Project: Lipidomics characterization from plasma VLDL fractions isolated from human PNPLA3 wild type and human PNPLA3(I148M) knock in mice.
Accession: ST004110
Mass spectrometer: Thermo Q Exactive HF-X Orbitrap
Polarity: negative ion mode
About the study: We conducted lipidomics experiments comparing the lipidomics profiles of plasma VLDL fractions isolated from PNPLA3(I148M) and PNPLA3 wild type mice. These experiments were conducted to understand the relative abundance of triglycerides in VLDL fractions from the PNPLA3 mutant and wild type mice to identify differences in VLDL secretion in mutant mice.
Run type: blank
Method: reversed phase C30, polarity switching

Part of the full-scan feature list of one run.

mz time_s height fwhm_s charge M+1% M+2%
249.9639 802 1.8e5 7 - - -
525.4708 802 9.3e4 54 - - -
204.9402 802 8.6e4 4 - - -
280.0900 802 7.8e4 11 - - -
525.4904 803 9.0e4 22 - - -
401.0882 804 8.1e4 5 - - -
586.8387 804 7.5e4 6 - - -
288.9363 804 7.6e4 7 - - -
584.5338 804 7.6e4 12 - - -
636.8773 804 7.2e4 8 - - -
920.9520 805 8.1e4 8 - - -
249.2133 806 2.0e5 26 - - -
512.4772 806 8.2e4 28 - - -
640.8099 808 1.0e5 37 - - -
468.4513 809 8.0e4 6 - - -
247.7955 810 1.2e5 18 - - -
840.9460 810 9.5e4 37 - - -
553.5021 810 7.7e4 18 - - -
552.9425 812 9.1e4 19 - - -
396.8915 812 8.4e4 20 - - -
224.8704 812 1.4e5 7 - - -
415.9251 813 7.5e4 29 - - -
457.3887 814 9.4e4 24 - - -
250.9808 815 1.2e5 8 - - -
249.1183 815 1.1e5 85 - - -
303.9141 816 1.6e5 24 - - -
348.8594 816 9.3e4 11 - - -
230.0415 816 8.7e4 25 - - -
239.9029 817 1.1e5 9 - - -
294.9538 817 1.0e5 8 - - -
250.1596 818 1.4e5 18 - - -
248.7753 818 1.4e5 27 - - -
507.2079 818 9.8e4 4 - - -
582.8822 818 9.7e4 32 - - -
658.8197 818 8.0e4 19 - - -
262.9896 819 1.2e5 28 - - -
367.1353 819 9.9e4 13 - - -
208.0726 819 9.3e4 113 - - -
482.4662 819 9.3e4 8 - - -
249.1747 819 7.9e4 11 - - -
